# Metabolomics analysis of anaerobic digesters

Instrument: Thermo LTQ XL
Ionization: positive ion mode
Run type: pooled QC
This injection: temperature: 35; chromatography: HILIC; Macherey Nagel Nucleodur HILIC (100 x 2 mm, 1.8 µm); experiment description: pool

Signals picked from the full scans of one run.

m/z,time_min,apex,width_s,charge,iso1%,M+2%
107.031,14.73,1.8e4,18,-,-,-
192.544,14.73,1.6e4,21,-,-,-
146.094,14.73,1.5e4,18,-,-,-
185.021,14.73,1.4e4,21,-,-,-
258.971,14.73,1.1e4,12,-,-,-
377.006,14.75,4.7e4,46,-,-,-
81.520,14.75,3.3e4,5,-,-,-
192.052,14.75,2.0e4,12,-,-,-
151.096,14.75,1.6e4,13,-,-,-
223.010,14.75,1.4e4,60,-,-,-
279.038,14.75,9.2e3,9,-,-,-
414.953,14.76,8.0e4,32,-,-,-
241.528,14.76,2.8e4,49,-,-,-
268.097,14.76,2.5e4,9,-,-,-
261.047,14.76,1.9e4,20,-,-,-
286.482,14.76,1.2e4,5,-,-,-
507.328,14.76,9.8e3,21,-,-,-
324.061,14.76,7.9e3,8,-,-,-
256.973,14.78,8.7e4,78,-,-,-
286.119,14.78,2.5e4,6,-,-,-
256.950,14.78,2.2e4,5,-,-,-
356.472,14.78,2.2e4,20,-,-,-
177.006,14.78,1.7e4,55,-,-,-
191.022,14.78,1.5e4,27,-,-,-
339.971,14.78,1.3e4,6,-,-,-
200.008,14.78,1.2e4,24,-,-,-
458.347,14.78,1.0e4,23,-,-,-
213.934,14.78,1.0e4,37,-,-,-
228.001,14.78,1.0e4,12,-,-,-
217.049,14.79,6.3e4,59,-,-,-
164.140,14.79,2.0e4,17,-,-,-
200.013,14.79,1.9e4,23,-,-,-
496.955,14.79,1.3e4,24,-,-,-
157.975,14.79,1.2e4,21,-,-,-
200.945,14.79,9.7e3,7,-,-,-
164.113,14.81,9.8e4,22,1,18,-
164.107,14.81,7.6e4,4,-,-,-
240.015,14.81,2.1e4,29,-,-,-
572.941,14.81,1.8e4,17,-,-,-
219.014,14.81,1.7e4,9,-,-,-
302.305,14.81,1.3e4,7,-,-,-
197.955,14.81,1.2e4,58,-,-,-
219.021,14.81,1.2e4,19,-,-,-
212.086,14.81,1.0e4,29,-,-,-
124.024,14.81,9.2e3,5,-,-,-
260.044,14.82,1.7e5,59,-,-,-
354.941,14.82,8.7e4,67,-,-,-
208.557,14.82,1.8e4,16,-,-,-
199.001,14.82,1.6e4,4,-,-,-
309.098,14.82,1.4e4,30,-,-,-
168.122,14.82,1.2e4,14,-,-,-
391.224,14.82,7.9e3,15,-,-,-
158.001,14.84,1.2e4,13,-,-,-
320.523,14.84,9.4e3,9,-,-,-
147.112,14.85,3.0e4,17,-,-,-
305.087,14.85,2.0e4,6,-,-,-
59.061,14.85,1.5e4,5,-,-,-
162.989,14.85,1.2e4,23,-,-,-
142.035,14.85,1.1e4,24,-,-,-
83.060,14.85,1.0e4,10,-,-,-
219.036,14.87,3.2e4,61,-,-,-
81.520,14.87,1.9e4,5,-,-,-
118.086,14.87,1.8e4,7,-,-,-
320.978,14.87,1.7e4,54,-,-,-
99.091,14.87,9.2e3,10,-,-,-
307.488,14.88,2.5e4,15,-,-,-
200.033,14.88,1.5e4,5,-,-,-
301.983,14.88,1.3e4,15,-,-,-
124.095,14.88,1.2e4,10,-,-,-
222.026,14.90,1.6e4,11,-,-,-
370.295,14.90,1.4e4,7,-,-,-
260.957,14.90,1.3e4,31,-,-,-
114.091,14.91,1.7e4,27,-,-,-
65.019,14.91,1.3e4,25,-,-,-
182.992,14.91,9.7e3,8,-,-,-
257.967,14.93,1.4e4,48,-,-,-
303.067,14.93,1.0e4,24,-,-,-
455.348,14.93,9.8e3,14,-,-,-
290.512,14.93,8.8e3,7,-,-,-
199.039,14.96,3.7e5,52,-,-,-
180.978,14.96,2.3e5,52,-,-,-
141.005,14.96,2.4e4,71,-,-,-
256.950,14.97,2.3e4,12,-,-,-
262.981,14.97,2.1e4,20,-,-,-
166.112,14.97,1.9e4,9,-,-,-
164.124,14.97,1.0e4,14,-,-,-
102.033,14.99,1.8e4,32,-,-,-
325.073,14.99,1.7e4,20,-,-,-
60.057,14.99,1.3e4,10,-,-,-
167.110,14.99,9.1e3,17,-,-,-
158.985,15.00,3.4e4,16,-,-,-
81.520,15.00,2.3e4,16,-,-,-
259.060,15.00,1.2e4,51,-,-,-
96.921,15.00,1.2e4,13,-,-,-
256.943,15.00,8.5e3,7,-,-,-
200.019,15.01,5.0e4,18,-,-,-
164.102,15.01,3.0e4,12,-,-,-
105.042,15.01,2.5e4,14,-,-,-
181.025,15.01,8.1e3,8,-,-,-
237.979,15.03,2.6e4,51,-,-,-
